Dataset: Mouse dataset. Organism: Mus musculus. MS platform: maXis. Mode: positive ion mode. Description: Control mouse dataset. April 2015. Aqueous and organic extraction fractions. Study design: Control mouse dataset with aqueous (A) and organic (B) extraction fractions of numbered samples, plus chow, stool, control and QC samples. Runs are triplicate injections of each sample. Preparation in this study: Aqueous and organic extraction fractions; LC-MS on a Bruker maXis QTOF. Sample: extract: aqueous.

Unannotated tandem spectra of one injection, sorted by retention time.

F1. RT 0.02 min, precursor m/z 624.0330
strong (>30%): 622.029
medium (5-30%): 540.006
weak (<5%): 269.936 289.943 331.952 351.961 393.970 413.976 415.971 455.986 475.994 477.988 478.984 541.003 558.014 559.018 624.032

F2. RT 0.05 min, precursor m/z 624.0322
strong (>30%): 622.028
medium (5-30%): 477.990 540.005
weak (<5%): 269.937 289.943 291.935 331.954 351.959 393.972 413.975 415.969 455.985 457.981 475.993 541.005 558.015 624.031

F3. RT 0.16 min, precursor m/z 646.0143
strong (>30%): 644.006
medium (5-30%): 131.001 270.979 294.978 320.904 361.929 362.111 367.379 389.468 392.967 408.360 408.959 416.918 436.237 443.030 463.452 475.222 481.363 485.385 487.905 496.426 497.384 497.908 522.205 524.691 540.745 551.952 607.184

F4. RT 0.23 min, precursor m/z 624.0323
strong (>30%): 622.030
medium (5-30%): 540.006
weak (<5%): 290.927 331.953 351.959 393.971 413.974 415.973 455.988 457.983 475.992 477.990 541.007 558.015 624.035

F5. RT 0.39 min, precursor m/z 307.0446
strong (>30%): 116.015 130.049 136.074 142.032 144.010 162.021 179.048 231.044
medium (5-30%): 114.035 131.043 137.080 143.030 163.021 170.026 174.037 175.000 177.035 182.084 187.053 188.039 199.059 210.013 215.048 227.048 233.060 235.023 245.057 291.061

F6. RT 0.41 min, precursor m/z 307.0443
strong (>30%): 116.016 130.048 142.032 144.011 162.020 179.049
medium (5-30%): 114.034 131.045 131.991 132.077 136.076 143.035 147.046 159.021 160.075 163.025 165.058 170.023 174.039 175.000 175.109 176.038 182.081 187.052 215.048 231.042 233.059 245.059

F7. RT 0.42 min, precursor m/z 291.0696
strong (>30%): 159.027
medium (5-30%): 127.048 128.107 141.990 143.053 156.063 158.926 160.029 168.104 174.996 176.064 212.127 230.138 258.125 276.138
weak (<5%): 90.123 98.095 114.063 129.103 149.917 156.982 161.070 165.006 170.981 175.122 175.948 177.082 200.780

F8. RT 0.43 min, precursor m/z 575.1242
strong (>30%): 179.046 307.042
medium (5-30%): 130.050 137.045 159.025 162.022 174.038 175.000 180.050 184.071 185.959 225.120 233.059 258.104 271.176 290.955 295.066 308.049 308.093 309.041 323.054 329.045 331.074 402.082 443.529 514.218 557.287 573.311

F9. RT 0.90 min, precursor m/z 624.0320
strong (>30%): 622.028
medium (5-30%): 540.006
weak (<5%): 125.990 289.944 331.957 351.958 393.971 413.977 415.971 455.985 475.989 477.986 541.007 558.017 624.030

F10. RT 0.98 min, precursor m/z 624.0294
strong (>30%): 622.028
medium (5-30%): 477.987 540.004 558.013
weak (<5%): 125.989 331.952 351.960 393.971 395.962 413.976 414.962 415.970 455.985 457.985 475.992 541.005 624.032

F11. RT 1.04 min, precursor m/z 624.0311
strong (>30%): 622.029
medium (5-30%): 477.988 540.004
weak (<5%): 289.943 331.953 351.961 373.963 393.970 413.978 415.971 455.988 457.982 475.993 541.007 558.016 624.035

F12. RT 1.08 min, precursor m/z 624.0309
strong (>30%): 622.028
medium (5-30%): 477.988 540.005
weak (<5%): 289.941 331.954 351.960 393.971 413.977 415.970 455.986 457.983 475.992 478.994 541.008 558.014 624.030

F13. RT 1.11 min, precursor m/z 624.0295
strong (>30%): 622.028
medium (5-30%): 477.989 540.006
weak (<5%): 287.947 289.944 331.955 351.960 353.956 393.969 413.979 415.974 455.990 475.990 541.005 558.016 624.032

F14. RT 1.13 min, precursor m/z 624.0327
strong (>30%): 622.029
medium (5-30%): 540.006
weak (<5%): 269.937 289.943 309.949 331.950 351.957 393.969 395.966 413.976 415.969 455.986 457.982 475.990 477.991 541.008 558.015 624.030

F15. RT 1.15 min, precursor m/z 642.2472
strong (>30%): 156.077 235.118 253.128 642.247
medium (5-30%): 110.071 121.042 136.080 145.097 209.140 244.948 249.115 254.135 293.077 299.862 320.053 346.954 352.410 356.990 372.151 390.125 413.177 440.992 448.231 464.429 469.512 494.256 584.570 624.218

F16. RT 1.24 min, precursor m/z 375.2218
strong (>30%): 143.118 171.112 175.111 205.119
medium (5-30%): 129.100 130.998 136.075 138.060 141.067 144.119 161.043 167.046 167.077 170.913 175.087 176.112 177.027 188.061 192.006 197.053 225.177 237.033 245.117 249.932 300.110 303.017 310.912 324.698

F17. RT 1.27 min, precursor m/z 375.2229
strong (>30%): 143.116
medium (5-30%): 110.072 120.080 129.103 130.069 133.100 142.063 150.060 152.066 171.111 175.086 175.108 185.166 191.959 203.081 204.088 205.114 213.162 226.110 240.795 245.120 256.048 274.115 277.893 290.976 297.098 333.322 342.671

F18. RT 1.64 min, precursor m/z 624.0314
strong (>30%): 622.029
medium (5-30%): 477.988 540.005
weak (<5%): 331.953 351.959 393.970 413.973 415.969 455.986 457.984 475.993 478.987 541.010 558.015 624.034

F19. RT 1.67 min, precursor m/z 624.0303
strong (>30%): 622.028
medium (5-30%): 540.004
weak (<5%): 331.953 351.959 393.971 413.975 415.970 455.985 475.992 477.986 541.006 558.017 559.015 624.031

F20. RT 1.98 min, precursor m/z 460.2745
strong (>30%): 169.130 196.144 197.129 214.153 242.151
medium (5-30%): 129.066 136.073 142.943 187.118 191.100 198.134 224.135 225.128 226.092 272.088 272.942 302.052 305.712 307.950 313.077 317.913 331.704 337.229 352.686 389.095 420.188 442.265 451.761

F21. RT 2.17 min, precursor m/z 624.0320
strong (>30%): 622.028
medium (5-30%): 477.987 540.004
weak (<5%): 289.944 331.954 351.958 393.968 413.975 415.970 455.987 457.981 475.993 541.008 558.016 624.030

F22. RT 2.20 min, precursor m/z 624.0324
strong (>30%): 622.029
medium (5-30%): 477.988 540.005
weak (<5%): 289.942 291.940 331.951 351.959 393.968 413.974 415.971 455.985 457.981 475.994 478.986 541.009 558.014 624.030

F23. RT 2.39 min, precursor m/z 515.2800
strong (>30%): 141.100 169.095 226.119 345.176
medium (5-30%): 137.058 158.089 159.080 213.261 214.125 216.103 254.165 268.164 282.062 283.137 325.890 327.160 335.364 346.172 376.940 392.747 394.178 401.787 407.331 457.137 458.691 467.755 487.892 512.599

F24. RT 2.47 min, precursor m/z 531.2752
strong (>30%): 201.123 229.120 286.140
medium (5-30%): 111.068 129.101 130.064 147.079 159.089 169.107 171.113 181.095 189.083 195.101 202.122 206.052 211.054 230.118 268.129 287.143 300.190 303.158 357.215 366.046 367.059 398.128 418.986 430.045 432.272

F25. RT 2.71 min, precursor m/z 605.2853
strong (>30%): 129.100 209.089 226.117 395.204 605.280
medium (5-30%): 130.107 136.076 161.071 175.119 181.101 183.152 185.087 202.121 208.104 211.139 225.141 258.068 292.121 302.090 310.067 316.183 318.132 345.105 360.180 396.182 405.186 492.235 496.734

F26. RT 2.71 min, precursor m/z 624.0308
strong (>30%): 622.029
medium (5-30%): 477.988 540.005
weak (<5%): 289.946 331.954 333.949 351.958 393.968 413.976 415.972 455.988 475.990 478.982 541.009 558.014 559.015 624.032

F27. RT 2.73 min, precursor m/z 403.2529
strong (>30%): 120.079 129.101 145.097 157.133 173.093 201.119 230.147 231.167
medium (5-30%): 110.070 119.955 130.109 174.097 183.109 186.088 186.115 187.083 195.115 208.142 213.127 234.125 247.136 252.094 254.093 255.138 286.188 331.660 333.192 341.237

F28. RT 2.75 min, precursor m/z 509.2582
strong (>30%): 136.074 235.142 249.160 277.149
medium (5-30%): 112.086 129.100 173.129 205.127 213.084 226.119 233.113 236.145 245.943 250.165 263.141 273.131 301.122 310.147 328.107 331.943 380.386 396.171 414.115 417.126 420.147 431.164 436.191 464.217

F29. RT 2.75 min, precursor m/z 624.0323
strong (>30%): 622.029
medium (5-30%): 477.990 540.006
weak (<5%): 289.941 290.925 329.958 331.952 351.962 393.971 413.978 415.970 455.988 475.994 541.007 558.014 624.030

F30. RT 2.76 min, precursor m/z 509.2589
strong (>30%): 129.099 136.075 137.080 213.086 249.158 263.136
medium (5-30%): 110.069 135.031 171.076 204.076 218.081 233.109 235.101 235.143 251.123 277.149 278.148 278.989 313.118 318.677 349.208 369.446 376.402 408.164 411.159 454.252 459.130 481.215

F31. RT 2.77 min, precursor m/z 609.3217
strong (>30%): 136.074 185.165 193.097 379.157
medium (5-30%): 137.079 181.107 183.153 209.097 213.159 245.115 250.123 265.117 270.180 283.131 316.190 322.130 327.096 331.203 345.099 349.188 377.173 397.167 413.213 451.076 462.266 478.235 490.258 542.195

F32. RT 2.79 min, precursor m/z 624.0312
strong (>30%): 622.029
medium (5-30%): 540.007
weak (<5%): 269.934 290.927 311.946 331.952 351.960 393.973 413.977 415.971 455.987 475.993 477.990 541.012 558.016 559.014 624.034

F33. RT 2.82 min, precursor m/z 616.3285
strong (>30%): 141.102 169.096 345.177
medium (5-30%): 159.073 177.092 211.146 226.119 230.113 244.128 248.131 251.112 258.108 272.159 274.114 283.170 309.155 327.163 335.134 335.849 346.176 369.206 370.208 395.232 440.250 458.276 469.280 497.268 616.330

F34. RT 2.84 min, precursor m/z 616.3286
strong (>30%): 141.101 169.098 345.176
medium (5-30%): 136.058 159.078 170.102 177.081 183.145 186.123 211.148 226.117 230.116 238.117 248.122 270.144 327.165 346.182 347.181 369.068 401.915 422.243 440.246 458.259 460.268 496.232 497.267 598.314 616.329

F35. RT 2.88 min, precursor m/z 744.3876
strong (>30%): 217.122 230.110 345.175 744.389
medium (5-30%): 169.098 171.105 187.107 243.145 287.140 327.165 346.176 354.205 355.206 357.216 363.237 372.228 400.216 423.053 439.477 458.266 480.235 497.273 551.291 606.920 635.265 715.555 726.378 741.429

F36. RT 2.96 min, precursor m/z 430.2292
strong (>30%): 129.103 201.121
medium (5-30%): 98.057 102.054 110.074 113.110 123.057 124.074 130.046 136.058 147.067 156.100 159.072 170.062 173.124 187.067 187.105 188.069 201.091 204.134 211.148 215.102 244.094 258.103 315.130 316.135 384.180 428.200

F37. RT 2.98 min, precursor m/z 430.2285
strong (>30%): 115.048 156.101 201.087 201.123 244.090
medium (5-30%): 60.010 129.102 136.062 141.067 171.108 173.125 184.093 195.080 197.093 204.137 205.113 229.114 234.942 244.122 265.714 330.845 331.226 343.149 358.025 376.136 377.163 380.821 398.169

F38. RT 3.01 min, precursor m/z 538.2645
strong (>30%): 129.104 201.122 244.092
medium (5-30%): 136.062 136.077 139.088 141.099 148.057 156.098 183.111 184.097 205.090 207.096 216.097 217.080 228.040 229.116 231.128 279.165 315.133 331.176 345.650 347.243 400.219 420.207 440.174 442.130 533.284

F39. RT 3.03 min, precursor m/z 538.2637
strong (>30%): 201.124 244.093 512.235
medium (5-30%): 129.100 141.105 158.136 162.019 169.133 179.036 183.122 186.122 212.098 229.116 234.108 234.134 242.153 245.113 258.110 274.140 315.128 316.125 343.229 353.188 363.176 420.214 442.256 475.214 503.190

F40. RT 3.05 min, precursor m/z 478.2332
strong (>30%): 173.128 260.104 261.094
medium (5-30%): 101.072 110.069 120.079 128.106 129.102 136.073 139.081 150.059 166.089 167.080 173.092 174.133 185.093 197.131 213.086 215.084 216.100 225.108 240.138 262.096 329.204 344.117 381.186 382.190 395.216

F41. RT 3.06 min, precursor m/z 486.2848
strong (>30%): 157.094 185.092 215.137 302.167
medium (5-30%): 113.066 127.086 136.077 152.101 155.082 157.132 167.115 170.057 173.092 183.147 185.128 186.087 186.129 197.125 203.101 206.100 211.111 235.111 243.139 253.089 272.164 338.122 339.198 484.322

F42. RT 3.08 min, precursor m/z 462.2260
strong (>30%): 136.074
medium (5-30%): 102.055 107.046 119.048 129.101 132.102 137.076 147.042 155.116 173.092 182.131 186.125 195.109 197.130 201.086 227.068 238.113 239.152 243.134 244.135 250.117 257.161 277.154 309.157 318.158 357.180 368.187 386.201

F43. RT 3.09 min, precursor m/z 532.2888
strong (>30%): 175.118 241.081 532.290
medium (5-30%): 110.069 112.088 114.065 116.069 130.063 136.063 146.064 159.091 181.068 185.128 187.111 187.139 189.105 195.117 203.110 211.146 212.107 226.115 246.146 285.085 287.137 400.237 402.689 427.146 509.814

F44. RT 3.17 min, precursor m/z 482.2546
strong (>30%): 129.101 136.073 199.106
medium (5-30%): 110.070 131.077 137.080 143.081 150.064 167.092 173.090 175.115 183.073 183.111 186.121 209.151 212.144 216.135 234.140 245.093 274.143 277.141 292.082 295.160 301.046 303.213 376.198 466.705 473.245

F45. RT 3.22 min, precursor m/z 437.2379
strong (>30%): 110.070 120.080 185.127
medium (5-30%): 87.065 112.086 115.086 121.085 122.032 141.101 155.083 157.133 171.080 176.073 180.063 187.960 191.118 192.116 194.129 209.978 213.128 214.117 226.114 232.286 253.116 324.114 324.156 409.189 417.252

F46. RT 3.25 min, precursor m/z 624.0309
strong (>30%): 622.029
medium (5-30%): 540.005
weak (<5%): 269.936 331.955 351.960 393.968 413.977 415.973 455.987 457.986 475.993 477.989 541.008 558.014 624.033

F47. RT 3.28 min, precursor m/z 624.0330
strong (>30%): 622.028
medium (5-30%): 477.988 540.005
weak (<5%): 331.952 351.961 393.969 413.976 415.972 455.984 457.982 475.993 541.008 558.016 624.036

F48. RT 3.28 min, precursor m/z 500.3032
strong (>30%): 217.118
medium (5-30%): 110.072 129.104 136.075 155.079 157.131 166.094 172.067 175.112 183.146 185.128 185.164 187.105 197.127 218.127 237.134 239.175 240.130 243.138 245.095 257.145 258.141 268.127 273.080 284.194 314.133 334.883 434.198

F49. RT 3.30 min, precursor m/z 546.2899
strong (>30%): 141.100 169.096 279.133
medium (5-30%): 112.088 129.102 136.074 159.091 167.084 169.134 170.099 182.080 211.023 227.099 228.135 233.130 240.092 241.133 251.118 268.166 269.165 280.136 283.136 337.229 378.201 406.962 435.223 439.253 441.202

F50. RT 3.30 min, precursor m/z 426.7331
strong (>30%): 110.072 129.102 130.061 130.102 136.074 159.091 159.113 204.132
medium (5-30%): 102.052 147.109 157.092 160.096 172.119 173.126 183.119 185.159 200.140 201.120 202.079 225.134 226.114 229.153 303.132 314.177 342.146 359.250 373.320 423.229

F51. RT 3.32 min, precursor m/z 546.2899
strong (>30%): 141.102 169.096 279.133 280.133
medium (5-30%): 110.073 120.081 123.926 127.049 129.098 153.095 155.084 170.101 182.078 212.100 217.077 241.084 251.144 268.165 289.176 301.187 323.140 341.137 352.799 378.198 397.712 434.115 500.247 525.057
